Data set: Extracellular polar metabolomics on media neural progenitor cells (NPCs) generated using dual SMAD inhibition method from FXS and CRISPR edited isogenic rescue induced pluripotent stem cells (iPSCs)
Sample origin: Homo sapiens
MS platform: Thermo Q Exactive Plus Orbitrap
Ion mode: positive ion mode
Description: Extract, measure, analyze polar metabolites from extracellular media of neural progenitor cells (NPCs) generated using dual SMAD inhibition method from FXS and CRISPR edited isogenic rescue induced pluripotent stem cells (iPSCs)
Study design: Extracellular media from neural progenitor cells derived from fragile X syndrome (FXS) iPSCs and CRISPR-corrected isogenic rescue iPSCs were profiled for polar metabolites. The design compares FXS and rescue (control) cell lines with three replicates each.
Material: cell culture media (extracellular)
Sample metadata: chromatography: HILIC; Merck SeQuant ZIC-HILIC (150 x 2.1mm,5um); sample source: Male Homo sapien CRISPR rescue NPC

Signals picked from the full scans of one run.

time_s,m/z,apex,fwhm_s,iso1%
580,260.044,7.0e4,10,-
580,114.128,5.8e4,13,-
580,214.126,5.5e4,22,-
582,298.197,6.6e4,52,-
582,150.112,5.6e4,52,-
582,217.116,4.7e4,9,-
583,425.065,7.2e4,9,-
583,156.991,7.0e4,164,-
583,148.108,5.1e4,14,-
585,209.149,2.2e5,78,-
585,238.176,5.8e4,17,-
586,240.180,5.9e4,27,-
586,316.189,5.7e4,29,-
587,132.121,2.4e5,20,-
587,116.126,4.1e4,9,-
589,140.107,5.7e4,20,-
590,124.041,1.7e5,39,-
590,122.096,6.4e4,10,-
590,156.138,6.1e4,23,-
590,198.001,5.9e4,17,-
590,168.138,5.2e4,13,-
592,203.006,1.1e5,16,-
592,104.626,5.6e4,14,-
592,188.092,5.4e4,11,-
593,221.186,3.9e5,24,-
593,182.084,3.1e5,19,-
593,180.044,7.8e4,67,-
593,140.126,5.9e4,32,-
593,213.094,5.2e4,10,-
595,104.098,4.7e5,7,-
595,149.092,4.6e5,112,-
595,104.096,3.2e5,24,-
595,161.096,8.1e4,116,-
595,75.056,5.5e4,53,-
596,104.099,5.1e5,9,-
596,104.114,4.2e5,14,-
596,259.190,7.8e4,40,-
596,97.040,7.5e4,11,-
596,174.160,7.3e4,105,-
596,150.112,5.6e4,17,-
597,104.112,5.0e5,16,-
597,136.097,8.2e4,119,-
597,96.958,6.7e4,52,-
597,293.182,6.5e4,10,-
597,71.069,5.2e4,16,-
599,217.129,2.2e5,11,-
599,175.119,1.2e5,19,-
599,173.139,1.1e5,10,-
599,104.088,9.4e4,14,-
599,113.030,9.2e4,37,-
599,166.046,8.0e4,10,-
599,171.076,7.6e4,7,-
599,129.055,5.8e4,36,-
599,179.990,4.5e4,30,-
599,237.196,4.1e4,13,-
600,359.153,1.3e5,10,-
600,218.984,9.3e4,72,-
600,83.050,7.3e4,13,-
602,81.045,5.0e5,13,-
602,331.147,2.1e5,11,-
602,173.128,7.5e4,17,-
602,182.092,7.2e4,59,-
602,383.217,6.5e4,9,-
603,326.228,6.3e4,21,-
603,172.112,5.4e4,32,-
605,291.155,3.1e5,13,21
605,284.125,9.1e4,26,-
606,122.066,1.3e5,13,-
606,280.983,7.1e4,101,-
606,265.155,5.4e4,13,-
606,116.126,5.2e4,13,-
606,168.149,5.2e4,36,-
606,82.049,4.8e4,11,-
607,145.051,5.3e5,29,-
607,123.068,2.0e5,33,-
607,104.114,1.1e5,9,-
607,142.142,5.0e4,9,-
607,122.064,3.4e4,10,-
609,229.166,7.8e4,29,-
609,192.102,7.6e4,42,-
609,311.944,6.9e4,34,-
609,158.117,6.3e4,153,-
609,164.930,5.7e4,34,-
609,164.070,4.7e4,19,-
610,163.098,3.6e5,32,-
610,146.043,3.4e5,32,-
610,103.123,5.8e4,37,-
610,171.116,5.0e4,13,-
612,145.047,9.0e4,13,-
612,105.099,8.8e4,36,-
612,203.223,6.3e4,36,-
612,147.055,4.0e4,11,-
613,128.953,2.4e5,85,-
613,122.076,1.1e5,7,-
613,188.091,5.7e4,13,-
613,122.096,4.4e4,29,-
615,427.095,5.3e5,13,16
615,449.077,1.3e5,13,-
615,126.037,6.6e4,27,-
615,138.091,5.7e4,26,-
615,264.973,5.0e4,14,-
616,118.082,8.4e4,13,-
616,247.101,7.2e4,29,-
616,231.181,6.3e4,39,-
616,278.903,6.0e4,17,-
616,382.190,5.4e4,10,-
618,265.123,2.0e5,26,-
618,265.130,1.1e5,14,-
618,137.107,8.1e4,36,-
618,149.082,6.0e4,52,-
618,108.081,4.3e4,19,-
618,164.107,3.4e4,7,-
619,442.146,5.3e5,13,24
619,141.085,1.6e5,36,-
619,88.095,6.5e4,33,-
619,128.143,4.9e4,33,-
619,155.129,4.6e4,19,-
619,225.144,4.2e4,11,-
620,295.093,2.2e5,11,-
620,464.128,1.4e5,10,-
620,182.081,6.0e4,133,-
620,487.204,5.6e4,6,-
620,313.104,5.2e4,7,-
622,201.984,1.2e5,11,-
622,190.097,7.9e4,115,-
622,292.186,5.7e4,13,-
622,165.068,5.0e4,10,-
622,202.107,4.4e4,10,-
623,180.102,7.6e4,125,-
623,208.133,4.2e4,16,-
623,257.113,4.0e4,19,-
625,265.092,8.1e4,12,-
625,89.073,5.8e4,27,-
625,298.902,5.5e4,24,-
625,95.086,4.1e4,10,-
626,168.065,7.2e4,172,-
626,142.134,6.2e4,45,-
626,96.064,5.7e4,32,-
626,140.959,4.9e4,17,-
626,83.050,4.8e4,40,-
626,192.138,4.8e4,65,-
628,220.925,1.4e5,75,-
628,118.082,1.1e5,29,-
628,248.196,7.6e4,96,-
628,126.066,6.6e4,65,-
628,207.112,3.9e4,17,-
629,452.880,7.7e4,46,-
629,136.076,7.2e4,111,-
629,152.082,5.5e4,102,-
629,214.099,3.7e4,9,-
630,134.117,1.2e5,26,-
630,88.079,9.6e4,24,-
630,298.197,8.7e4,43,-
630,263.096,8.0e4,32,-
630,112.112,7.0e4,55,-
630,127.106,5.1e4,27,-
630,130.106,4.0e4,24,-
632,162.112,5.1e5,66,-
632,192.113,2.0e5,39,-
632,73.077,1.3e5,22,-
632,118.091,1.1e5,148,-
632,144.102,1.0e5,127,-
632,135.092,8.3e4,52,-
632,204.179,8.1e4,27,-
632,209.092,7.0e4,124,-
632,332.330,6.9e4,20,-
632,278.903,5.4e4,16,-
632,208.108,4.9e4,10,-
632,132.077,4.5e4,10,-
632,122.060,3.8e4,12,-
633,180.113,7.2e4,146,-
633,178.105,5.4e4,12,-
633,163.144,5.0e4,32,-
633,128.082,5.0e4,7,-
633,248.233,4.5e4,10,-
633,173.092,4.4e4,9,-
633,184.144,3.7e4,17,-
635,70.066,5.1e5,40,-
635,91.055,1.1e5,52,-
635,300.969,4.8e4,9,-
636,257.005,1.2e5,24,-
636,118.090,1.1e5,16,-
636,255.155,4.6e4,16,-
638,142.948,1.1e5,53,-
638,312.212,7.5e4,27,-
638,122.006,6.1e4,72,-
638,176.139,6.0e4,23,-
638,278.987,5.8e4,29,-
638,238.176,5.8e4,26,-
638,311.944,5.3e4,24,-
638,116.118,4.1e4,6,-
639,261.087,7.3e4,20,-
639,144.927,7.3e4,26,-
639,140.070,7.2e4,17,-
639,282.202,6.8e4,45,-
639,310.114,6.5e4,159,-
639,239.160,5.1e4,16,-
639,206.129,4.8e4,9,-
639,147.149,4.7e4,32,-
639,208.133,4.6e4,59,-
